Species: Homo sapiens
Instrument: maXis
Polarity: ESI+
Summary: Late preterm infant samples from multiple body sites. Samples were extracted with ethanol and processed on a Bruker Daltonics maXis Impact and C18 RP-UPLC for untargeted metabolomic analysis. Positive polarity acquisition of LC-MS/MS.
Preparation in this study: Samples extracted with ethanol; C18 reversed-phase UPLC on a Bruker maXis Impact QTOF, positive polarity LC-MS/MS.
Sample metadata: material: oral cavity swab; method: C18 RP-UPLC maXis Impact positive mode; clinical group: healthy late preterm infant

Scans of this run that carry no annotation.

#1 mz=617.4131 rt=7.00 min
73.0301;4
80.0567;6
85.1036;8
87.0466;7
89.0622;42
102.0706;13
121.0681;34
124.0848;14
131.0744;5
133.0901;63
134.0938;5
135.0850;5
144.0820;10
146.0987;7
147.0846;15
149.1007;8
155.1046;8
165.0966;16
166.0964;9
177.1179;28
188.1096;4
209.1234;4
221.1465;7
247.2138;43
248.2179;8
291.2418;22
292.2454;5
407.2173;11
451.2443;11
495.2718;8
540.0234;9
614.3810;100
614.8829;62
615.3843;30
615.8842;10

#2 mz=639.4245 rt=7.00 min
80.0570;6
85.1037;7
87.0456;5
89.0619;35
102.0706;12
121.0686;28
124.0845;12
131.0746;5
133.0899;62
134.0931;4
135.0843;5
144.0817;15
146.0987;8
147.0841;11
149.1013;7
155.1046;5
163.1169;4
165.0966;14
166.0958;10
175.1029;4
177.1178;29
188.1099;5
209.1243;4
221.1458;8
247.2134;41
248.2175;8
291.2415;24
292.2460;4
363.1878;4
407.2173;13
451.2436;13
495.2726;10
636.3943;100
636.8958;65
637.3973;30
637.9006;9

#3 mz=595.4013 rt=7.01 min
71.0874;4
73.0305;4
80.0565;5
85.1034;7
87.0464;6
89.0621;34
93.0719;4
102.0705;14
121.0684;35
124.0845;13
133.0901;57
134.0928;4
144.0822;10
146.0986;5
147.0854;12
149.1008;6
155.1045;6
163.1172;4
165.0962;16
166.0963;7
177.1178;23
221.1445;5
247.2137;38
248.2168;7
291.2406;19
292.2443;4
363.1895;4
407.2168;9
451.2448;11
495.2719;9
592.3665;100
592.8686;64
593.3694;31
593.8691;9

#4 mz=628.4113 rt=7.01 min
85.1031;12
87.0463;8
89.0620;65
102.0704;6
117.0948;6
121.0680;34
124.0844;7
131.0740;8
133.0900;100
135.0861;13
144.0816;21
147.0851;25
149.1004;16
163.1168;8
165.0964;20
166.0960;10
175.1023;6
177.1180;46
188.1086;7
209.1239;9
221.1460;12
247.2130;63
248.2182;12
291.2415;39
292.2446;8
363.1892;11
407.2183;29
408.2214;9
451.2436;29
452.2481;9
495.2710;25
496.2740;7
539.2947;7
603.3571;17
603.8567;12
625.3793;13

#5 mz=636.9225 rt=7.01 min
80.0567;8
85.1032;10
87.0465;10
89.0622;57
102.0707;19
117.0935;7
121.0683;46
124.0842;13
131.0746;7
133.0899;100
135.0847;9
144.0819;26
146.0984;8
147.0846;22
149.1005;17
155.1043;11
163.1167;7
165.0963;22
166.0959;19
177.1183;50
188.1093;14
221.1463;14
247.2134;68
248.2168;10
291.2411;46
292.2443;10
363.1891;12
407.2171;19
451.2454;20
452.2512;7
495.2712;15

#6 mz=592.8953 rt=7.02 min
71.0878;8
80.0565;9
85.1038;16
87.0465;13
89.0620;67
102.0711;12
121.0684;64
124.0854;18
133.0902;100
135.0847;12
144.0822;25
146.0986;8
147.0852;24
149.1015;17
163.1167;9
165.0964;29
166.0959;16
177.1180;48
188.1091;10
221.1454;11
247.2136;73
248.2175;12
291.2409;35
292.2443;7
363.1917;9
407.2165;25
451.2442;25
495.2719;17

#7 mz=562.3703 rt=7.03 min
85.1035;16
87.0459;14
89.0624;82
105.0356;15
121.0684;66
124.0857;12
125.1003;17
133.0899;100
135.0840;17
144.0818;20
147.0847;36
149.0641;54
149.1006;21
163.0808;59
163.1171;15
165.0959;28
166.0956;14
171.1078;16
177.1180;47
189.1176;25
221.1463;12
227.1355;48
247.2135;89
248.2167;22
291.2397;39
292.2467;12
363.1882;17
371.2543;26
397.2344;14
407.2168;44
408.2202;13
415.2467;12
445.1989;12
451.2446;42
495.2724;35
539.2987;15

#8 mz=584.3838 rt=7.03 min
71.0871;10
85.1037;21
87.0465;14
89.0623;81
102.0717;13
121.0683;70
124.0846;10
131.0743;10
133.0896;100
134.0937;9
135.0844;16
144.0809;15
147.0852;32
149.1005;19
163.1181;10
165.0956;25
166.0951;13
177.1185;61
209.1230;12
221.1465;14
241.2229;15
247.2136;75
248.2176;13
291.2397;46
292.2457;12
363.1910;16
407.2162;37
408.2183;10
451.2434;44
452.2489;9
495.2728;30
539.3030;11
559.3326;17
559.8305;10
581.3499;45
582.3533;20

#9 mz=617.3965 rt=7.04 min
85.1036;2
87.0465;2
89.0622;9
102.0711;2
121.0680;7
124.0843;3
133.0899;15
135.0847;2
144.0818;4
147.0854;3
149.1010;3
165.0965;4
166.0967;3
177.1174;7
188.1086;1
221.1456;2
247.2136;8
248.2169;1
291.2408;5
319.2355;9
320.2388;1
407.2188;2
451.2418;4
456.0020;2
476.0083;1
478.0065;3
495.2734;2
540.0230;7
558.0346;3
614.3802;22
614.7183;2
614.8840;14
615.0543;2
615.3812;7
615.8853;2
617.3899;100

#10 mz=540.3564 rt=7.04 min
71.0871;8
85.1042;16
87.0461;14
89.0618;67
93.0735;7
102.0709;12
105.0358;19
121.0684;73
133.0897;100
144.0824;15
147.0852;28
149.0645;64
149.1018;19
163.0802;50
163.1166;11
165.0953;24
166.0966;9
177.1180;40
209.1237;9
221.1464;13
241.2232;16
247.2143;78
248.2175;19
251.0897;10
291.2406;43
363.1908;16
407.2183;48
408.2183;11
451.2457;39
452.2460;10
495.2711;32
496.2758;8
515.3040;11

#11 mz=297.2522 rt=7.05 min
69.0713;6
79.0568;8
81.0723;40
83.0878;6
91.0558;6
93.0729;13
95.0882;54
97.1033;5
105.0381;6
105.0710;4
107.0877;12
109.1047;31
113.0628;6
119.0894;8
121.1058;9
123.1215;6
127.1163;7
131.0904;5
135.1210;17
137.1356;6
139.1154;7
149.1371;5
153.1329;8
155.1482;28
156.1534;4
169.1281;100
169.1641;10
170.1303;12
173.1400;4
179.1475;5
183.1427;21
197.0180;4
215.0289;6
233.2332;5
251.2418;8
279.2389;9

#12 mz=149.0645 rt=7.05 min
77.0401;17
95.0523;30
105.0390;100
106.0443;8
149.0642;11

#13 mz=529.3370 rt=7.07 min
71.0874;2
85.1041;2
89.0628;12
93.0745;2
102.0716;2
121.0685;15
124.0840;2
133.0900;13
134.0948;3
135.0865;2
144.0822;3
147.0852;5
149.1000;4
163.1158;2
165.0948;4
177.1174;7
207.0611;2
233.0849;5
247.2141;9
248.2188;3
291.2417;4
407.2196;3
451.2470;5
495.2791;3
526.3276;26
526.6551;3
526.8279;20
527.3298;11
527.8285;3
529.3349;100

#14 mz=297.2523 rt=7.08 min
67.0560;5
71.0896;2
79.0567;4
81.0719;19
85.0669;2
93.0729;6
95.0885;25
96.0920;2
97.1031;2
105.0729;2
107.0878;4
109.1046;16
113.0634;4
121.1043;8
123.0861;2
123.1190;2
135.1212;7
139.1148;3
141.1306;4
151.1535;5
153.1337;3
169.1295;3
169.1648;31
170.1684;4
183.1442;100
184.1469;12
233.2333;2
251.2459;15

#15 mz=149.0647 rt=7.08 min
77.0413;14
95.0525;27
105.0375;100
106.0402;15
149.0649;16

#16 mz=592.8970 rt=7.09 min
85.1034;12
89.0624;66
102.0712;20
121.0685;57
124.0834;9
131.0747;10
133.0902;100
135.0855;15
144.0823;36
147.0843;30
149.0654;10
149.1002;30
163.1184;9
165.0973;40
166.0968;23
175.1022;9
177.1182;69
183.1448;38
209.1255;12
221.1486;10
247.2143;63
248.2152;15
251.2462;23
261.2312;17
279.2419;33
291.2408;43
292.2458;11
297.2522;24
363.1891;13
407.2180;20
451.2463;24
495.2749;16
573.4186;9
589.4125;19
590.4156;17

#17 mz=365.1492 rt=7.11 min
105.0369;7
135.0843;3
174.0793;6
243.1042;7
303.1919;6
365.1494;100

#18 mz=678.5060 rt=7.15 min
85.1045;4
87.0466;3
89.0635;18
121.0695;6
131.0760;2
133.0917;31
134.0947;2
135.0848;3
144.0827;3
147.0865;8
149.1031;5
165.0976;8
166.0966;3
177.1198;16
191.1128;2
221.1486;3
247.2170;18
248.2202;3
261.2323;7
291.2444;20
292.2474;6
305.2610;5
335.2721;3
337.1196;46
338.1226;6
365.1514;100
366.1545;17
367.1540;2
407.2211;3
451.2513;3
495.2774;3
661.4821;7
662.4906;3
675.4203;3
676.4266;2
678.4990;9

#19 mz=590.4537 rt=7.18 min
71.0892;9
85.1043;18
87.0483;15
89.0639;69
121.0700;42
122.0747;8
131.0762;9
133.0917;100
134.0973;11
135.0876;14
144.0833;8
147.0880;21
149.1014;15
163.1208;7
165.0990;37
166.1009;11
175.1043;9
177.1202;54
191.1142;7
209.1267;20
221.1501;9
247.2168;71
248.2231;15
261.2335;21
291.2463;70
292.2517;11
305.2621;16
335.2735;12
407.2217;13
447.2810;16
451.2451;12
495.2761;14
573.4301;28
574.4246;8
587.4265;7
588.4291;9

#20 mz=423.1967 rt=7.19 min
89.0656;2
105.0395;2
133.0903;1
134.9890;1
163.0594;2
163.0815;2
164.0863;1
180.9974;2
199.0121;1
207.0623;1
243.1091;1
274.6963;1
301.1548;35
302.1562;6
303.1567;1
335.1986;1
353.2181;3
371.2284;5
372.2376;1
419.2940;1
420.2986;33
421.3035;10
423.1968;100

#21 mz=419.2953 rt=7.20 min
105.0380;8
112.0531;1
127.0394;1
133.0908;1
141.0236;1
142.0666;1
163.0578;1
163.0831;10
164.0850;1
169.0215;1
171.0715;1
187.0323;1
197.0168;1
233.0810;1
251.0932;1
293.1487;3
294.1546;1
301.1550;4
310.2067;1
333.1816;1
353.2159;1
371.2264;1
419.2961;100

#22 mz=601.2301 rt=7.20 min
89.0636;2
105.0374;1
121.0703;1
133.0916;3
144.0837;1
147.0864;1
149.0671;1
163.0825;1
165.0980;1
177.1199;1
233.0890;20
234.0923;2
261.1213;2
261.2341;2
305.2646;1
365.1522;2
381.1113;23
382.1142;5
383.1186;1
407.2209;1
409.1462;1
421.1458;1
451.2522;1
479.1884;9
480.1920;3
481.1953;1
599.3806;2
601.2311;100

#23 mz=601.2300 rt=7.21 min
85.1038;1
89.0626;2
105.0378;1
121.0690;1
133.0915;3
144.0835;1
149.0665;1
163.0830;1
171.0493;1
177.1201;1
233.0887;17
234.0921;2
261.1213;1
261.2340;1
305.2600;1
365.1532;2
381.1111;20
382.1151;4
383.1155;1
409.1446;1
421.1428;1
479.1881;14
480.1914;4
481.1985;1
599.3807;3
601.2297;100

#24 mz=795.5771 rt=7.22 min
89.0621;1
133.0911;2
177.1189;1
792.6294;1
792.9982;1
793.5083;1
793.5643;1
795.5779;100

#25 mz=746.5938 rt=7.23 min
71.0885;4
85.1045;11
87.0477;7
89.0631;40
90.0667;3
99.1219;5
111.1206;4
113.1369;9
117.0965;11
121.0696;4
127.1530;6
131.0753;5
133.0915;100
134.0944;8
135.0873;2
161.1238;4
175.1050;5
177.1205;52
178.1227;4
183.2173;3
219.1333;3
221.1477;18
227.2470;4
247.2133;3
261.2331;5
265.1759;6
271.2739;5
305.2613;3
309.2006;4
315.3037;7
547.3533;6
729.5675;23
730.5674;9
731.5781;3
743.4666;5
746.5944;57

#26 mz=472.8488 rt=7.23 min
85.1051;28
89.0627;89
105.0374;24
112.0328;24
131.0061;20
133.0903;92
149.0203;41
154.0947;48
177.1176;30
217.1369;70
221.0533;80
223.0587;34
239.0653;67
251.0648;18
251.0841;20
261.1210;21
285.1880;29
289.1753;21
295.1292;39
303.1970;100
304.2004;35
321.1354;16
321.2142;19
322.2399;88
322.7408;19
333.2013;28
359.2266;35
377.2355;39
450.3035;19
471.3466;26

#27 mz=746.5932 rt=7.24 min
71.0883;5
85.1044;13
87.0462;6
89.0632;54
97.1046;3
99.1204;7
111.1218;4
113.1368;9
117.0947;10
125.1370;4
127.1523;7
131.0766;5
133.0913;100
134.0944;8
135.1057;3
161.1250;6
175.1051;5
177.1203;54
178.1218;6
183.2185;6
221.1463;14
223.1625;3
227.2478;5
265.1772;8
271.2744;7
309.2040;3
315.3027;10
327.2173;3
333.1674;3
397.2575;3
547.3571;7
729.5665;25
730.5708;11
731.5729;3
743.4677;4
746.5936;56

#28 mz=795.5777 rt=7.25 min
89.0641;1
133.0908;1
177.1198;1
792.4964;1
792.6329;1
792.9956;1
793.5032;1
793.5604;1
795.5776;100

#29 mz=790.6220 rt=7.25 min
71.0890;2
85.1046;9
87.0466;6
89.0631;43
99.1209;5
111.1210;6
113.1377;10
117.0958;8
125.1378;4
127.1529;9
131.0753;6
133.0915;100
134.0954;9
161.1238;8
175.1046;7
177.1200;59
178.1230;4
183.2185;8
184.0789;3
221.1495;14
227.2454;8
247.2202;2
265.1770;5
271.2741;10
309.2050;5
315.3016;11
316.3094;2
353.2332;4
355.2343;3
477.2650;4
591.3860;6
773.5939;24
774.6004;10
775.5969;3
787.5279;4
790.6214;72

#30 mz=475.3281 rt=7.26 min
89.0637;7
93.0755;2
124.0852;3
133.0913;12
142.0917;7
154.0926;14
172.1039;3
177.1230;3
207.0605;3
221.1469;2
233.0778;3
239.0663;3
240.0674;2
251.0919;3
277.1060;3
289.1721;3
318.2209;2
321.1383;2
449.1842;2
450.3000;3
472.2559;2
472.3190;32
472.8198;22
473.2479;2
473.3651;100
475.3272;69

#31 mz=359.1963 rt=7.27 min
105.0373;68
106.0404;10
149.0659;6
163.0314;6
163.0820;85
164.0862;14
181.0372;7
189.0517;7
205.0930;5
207.0576;19
215.0298;6
233.0757;8
251.0867;24
275.2029;6
277.1045;11
356.2948;11
357.3018;7
359.1969;100

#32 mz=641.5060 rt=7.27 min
71.0876;7
85.1045;19
87.0480;4
89.0624;56
99.1200;6
111.1201;4
113.1356;5
117.0950;6
121.0693;11
127.1530;8
131.0749;6
133.0911;100
134.0940;9
135.0850;5
144.0823;6
149.0655;7
149.0996;5
163.0821;6
165.0972;6
166.0967;9
175.1046;4
177.1190;58
199.1359;4
221.1474;13
261.2314;14
271.2737;5
305.2603;10
315.3007;5
353.2289;4
407.2195;5
451.2445;8
459.3023;5
495.2773;5
607.3742;4
639.4311;69
641.5052;5

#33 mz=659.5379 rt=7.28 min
71.0876;5
85.1042;13
87.0480;3
89.0627;58
99.1199;4
111.1209;5
113.1370;9
117.0949;6
127.1517;7
131.0750;3
133.0907;100
134.0946;6
142.0923;18
154.0918;41
161.1242;4
172.1041;7
175.1028;4
177.1191;53
178.1215;6
183.2178;4
221.1460;13
227.2466;3
265.1739;6
271.2729;6
309.2005;4
315.3004;7
415.2690;3
452.3928;6
459.2976;14
464.3928;8
482.4014;20
483.4042;5
641.5079;29
642.5115;14
643.5121;4
659.5366;13

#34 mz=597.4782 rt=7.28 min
71.0882;7
85.1032;16
87.0462;8
89.0629;68
99.1191;6
105.0372;6
111.1212;7
113.1376;6
117.0957;8
121.0690;9
131.0771;5
133.0904;100
134.0950;6
144.0816;11
149.0658;14
163.0809;17
175.1040;6
177.1192;47
178.1228;10
221.1450;11
233.0867;12
261.1193;7
261.2315;12
305.2592;7
359.2004;12
371.2421;5
381.1071;16
407.2213;6
451.2462;7
479.1869;8
495.2752;6
594.4011;5
595.2954;5
595.4022;72
595.8784;8
597.4768;5

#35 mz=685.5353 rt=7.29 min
71.0884;5
85.1038;12
89.0626;47
90.0681;5
99.1205;5
107.0739;4
111.1220;5
113.1384;7
117.0953;7
127.1524;6
131.0751;9
133.0905;100
134.0936;7
141.1681;3
149.0998;4
166.0968;3
175.1029;4
177.1191;53
178.1244;3
183.2175;4
221.1452;8
227.2466;5
247.2170;4
261.2323;6
265.1741;4
283.1824;4
305.2605;3
369.2769;4
385.1927;3
503.3281;4
641.5071;4
671.5205;6
672.5240;3
682.4324;8
683.4536;24
683.9355;3

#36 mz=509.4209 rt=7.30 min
71.0872;5
85.1036;10
87.0456;2
89.0619;47
90.0640;3
105.0375;2
107.0733;2
109.1036;3
111.1226;3
113.1357;3
117.0926;2
133.0904;41
142.0645;3
149.0624;2
151.1013;3
163.0832;2
171.0685;2
177.1165;15
195.1273;3
239.1590;2
261.1007;2
274.1930;3
283.1864;4
296.2032;3
327.2091;3
333.2000;3
340.2325;6
377.2248;2
415.1964;4
416.2114;2
507.3460;100

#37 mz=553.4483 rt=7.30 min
71.0876;11
85.1035;28
87.0473;8
89.0622;93
99.1197;5
113.1348;5
117.0945;10
121.0691;11
127.1518;6
133.0896;100
134.0946;4
149.0650;4
163.0789;4
163.1154;4
165.0977;3
166.0941;4
177.1183;43
221.1432;9
239.1578;4
261.2292;5
283.1866;4
289.1730;5
305.2568;4
318.2138;7
327.2113;10
333.1995;4
371.2391;8
377.2277;4
384.2595;9
451.2500;5
550.3718;5
551.2863;6
551.3701;76

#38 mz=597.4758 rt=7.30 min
71.0860;4
85.1039;16
87.0457;7
89.0620;73
99.1186;7
107.0732;3
111.1202;3
113.1349;4
117.0941;9
121.0672;4
127.1516;5
131.0748;6
133.0897;100
134.0928;5
144.0832;4
149.0631;3
163.0831;4
165.0922;4
175.1031;3
177.1174;45
183.2177;4
221.1457;14
233.0850;6
261.2321;6
271.2732;6
318.2179;4
362.2451;5
371.2372;4
415.2697;8
428.2855;3
451.2399;6
563.3351;3
583.4625;3
594.4012;6
595.2972;3
595.4022;34

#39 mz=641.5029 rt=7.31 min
71.0885;6
73.0678;3
83.0889;5
85.1044;14
87.0459;6
89.0622;56
99.1190;4
111.1210;5
113.1347;11
117.0944;8
127.1526;6
131.0744;5
133.0896;100
134.0931;5
175.1036;6
177.1179;40
178.1229;5
183.2173;4
221.1457;11
227.2442;4
247.2126;4
257.2579;5
261.2316;4
265.1743;4
271.2741;5
283.1819;5
362.2433;4
415.2740;4
459.2955;4
592.4020;3
607.3630;4
627.4915;4
638.4059;3
638.4408;3
639.4303;20
639.9115;4

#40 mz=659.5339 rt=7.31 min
71.0879;6
85.1040;11
87.0470;3
89.0620;45
99.1200;5
111.1197;3
113.1351;9
117.0951;5
127.1519;8
131.0742;4
133.0901;100
134.0931;6
161.1234;2
175.1033;4
177.1177;50
178.1208;5
183.2172;5
221.1445;14
227.2449;6
265.1731;6
271.2727;8
283.1844;3
309.1998;3
315.3013;7
327.2119;3
371.2404;3
415.2636;2
459.2936;14
460.2974;2
597.4799;2
641.5025;27
642.5071;13
643.5111;3
659.5342;10
